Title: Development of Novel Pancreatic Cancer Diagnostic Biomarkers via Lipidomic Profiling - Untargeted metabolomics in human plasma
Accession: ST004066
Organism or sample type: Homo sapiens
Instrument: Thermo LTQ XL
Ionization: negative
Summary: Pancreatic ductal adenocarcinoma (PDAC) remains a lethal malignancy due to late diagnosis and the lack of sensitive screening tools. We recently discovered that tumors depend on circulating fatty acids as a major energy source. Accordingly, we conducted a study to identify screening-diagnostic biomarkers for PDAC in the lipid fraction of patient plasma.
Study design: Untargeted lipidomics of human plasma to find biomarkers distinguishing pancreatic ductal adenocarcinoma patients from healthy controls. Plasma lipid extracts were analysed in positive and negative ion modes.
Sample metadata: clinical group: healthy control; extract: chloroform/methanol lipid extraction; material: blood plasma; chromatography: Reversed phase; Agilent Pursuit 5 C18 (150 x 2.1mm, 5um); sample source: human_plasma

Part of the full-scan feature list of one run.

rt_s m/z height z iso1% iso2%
482 854.587 5.4e4 1 55 15
483 115.141 6.7e3 - - -
484 112.985 2.3e5 - - -
484 180.972 2.5e4 - - -
484 218.971 2.5e4 - - -
484 250.144 2.0e4 - - -
484 172.966 1.2e4 - - -
487 145.725 6.5e3 - - -
492 830.586 9.5e4 - - -
492 102.975 1.7e4 - - -
494 832.593 1.3e4 - - -
497 831.590 4.7e4 - - -
499 898.574 8.4e3 - - -
502 139.007 9.0e3 - - -
503 343.993 1.6e4 - - -
505 316.946 4.4e4 - - -
505 113.989 1.2e4 - - -
506 248.959 1.1e5 - - -
506 384.933 1.1e4 - - -
506 174.955 9.9e3 - - -
509 750.540 2.7e4 1 45 -
512 139.007 9.3e3 - - -
515 856.602 5.0e4 1 51 16
521 113.989 1.1e4 - - -
525 180.972 1.4e5 - - -
525 384.933 2.9e4 - - -
525 238.930 1.8e4 - - -
525 157.011 1.8e4 - - -
525 726.540 1.6e4 - - -
525 174.955 1.3e4 - - -
528 248.959 1.7e5 - - -
528 316.946 8.7e4 - - -
530 102.957 2.6e4 - - -
530 129.975 1.1e4 - - -
535 803.624 6.0e4 1 45 -
542 806.586 1.1e4 - - -
549 832.602 4.7e4 1 46 -
550 829.639 2.6e4 1 49 -
553 162.982 2.2e4 - - -
553 218.971 2.2e4 - - -
553 250.144 1.5e4 - - -
554 855.655 5.1e4 1 55 -
554 110.984 4.8e4 - - -
554 118.992 1.7e4 - - -
554 172.966 1.3e4 - - -
557 638.569 1.5e4 - - -
568 249.963 1.2e4 - - -
573 170.944 1.4e4 - - -
573 104.954 1.3e4 - - -
576 690.599 1.2e4 - - -
580 817.639 1.8e4 - - -
580 118.992 1.3e4 - - -
592 249.962 1.0e4 - - -
596 218.971 1.1e4 - - -
599 843.655 1.9e4 - - -
608 157.011 1.9e4 - - -
608 112.985 8.7e5 1 2 -
608 248.959 3.4e5 1 5 -
608 180.972 2.5e5 - - -
608 316.946 1.8e5 - - -
608 384.933 7.6e4 - - -
608 102.957 4.7e4 - - -
608 238.931 3.6e4 - - -
608 452.920 3.4e4 - - -
608 306.918 2.6e4 - - -
608 129.975 2.2e4 - - -
608 170.944 1.7e4 - - -
608 104.954 1.6e4 - - -
608 374.905 1.6e4 - - -
616 174.955 2.5e4 - - -
618 242.942 1.3e4 - - -
626 831.654 4.4e4 1 51 -
627 110.984 3.7e4 - - -
631 857.670 6.5e4 1 51 -
635 859.676 9.3e3 - - -
639 218.971 1.9e4 - - -
656 666.601 2.8e4 1 45 -
660 692.616 3.0e4 1 51 -
676 374.905 1.4e4 - - -
677 104.954 1.8e4 - - -
679 249.963 1.4e4 - - -
680 692.617 1.8e4 - - -
692 845.670 3.2e4 1 47 -
692 218.971 1.2e4 - - -
693 110.984 1.8e4 - - -
710 157.011 2.1e4 - - -
710 249.963 1.6e4 - - -
718 680.616 3.7e4 - - -
725 240.928 1.7e4 - - -
736 102.957 7.9e4 - - -
736 162.982 2.8e4 - - -
736 104.954 2.5e4 - - -
736 374.905 2.0e4 - - -
736 238.931 6.2e4 - - -
736 306.918 4.1e4 - - -
736 157.011 2.9e4 - - -
736 170.944 2.4e4 - - -
736 113.989 2.2e4 - - -
741 452.921 4.3e4 - - -
755 859.686 4.4e4 1 48 -
755 218.971 1.7e4 - - -
755 162.982 1.6e4 - - -
756 110.984 2.2e4 - - -
789 694.631 8.8e4 1 44 -
789 684.603 2.4e4 - - -
790 249.963 1.9e4 - - -
822 113.989 1.7e4 - - -
824 240.928 1.8e4 - - -
836 157.011 1.8e4 - - -
847 113.989 1.9e4 - - -
889 113.989 2.2e4 - - -
889 104.954 2.2e4 - - -
891 249.963 2.0e4 - - -
902 240.928 1.8e4 - - -
906 104.954 2.0e4 - - -
907 113.989 2.1e4 - - -
931 157.011 1.7e4 - - -
944 104.954 2.2e4 - - -
945 170.944 2.6e4 - - -
945 374.905 2.4e4 - - -
954 240.928 2.0e4 - - -
967 113.989 1.8e4 - - -
1009 249.963 1.8e4 - - -
1010 113.989 1.8e4 - - -
1023 306.918 4.9e4 - - -
1028 139.007 2.5e4 - - -
1028 104.954 2.2e4 - - -
1039 343.993 2.6e4 - - -
1048 384.933 1.9e5 - - -
1048 452.921 8.0e4 - - -
1049 316.946 4.2e5 - - -
1053 158.978 1.5e5 - - -
1053 226.965 1.1e5 - - -
1053 294.952 6.3e4 - - -
1054 304.913 3.9e4 - - -
1059 218.971 3.4e4 - - -
1062 128.975 7.7e4 - - -
1068 343.993 4.3e4 - - -
1074 164.927 3.6e4 - - -
1095 162.982 6.7e4 - - -
1096 164.927 4.2e4 - - -
1100 140.986 5.7e4 - - -
1109 91.004 2.1e5 - - -
1109 140.986 7.2e4 - - -
1112 164.927 4.2e4 - - -
1119 89.024 6.8e4 - - -
1131 89.024 5.6e4 - - -
1172 162.982 4.7e4 - - -
1180 89.024 5.9e4 - - -
1184 162.982 5.0e4 - - -
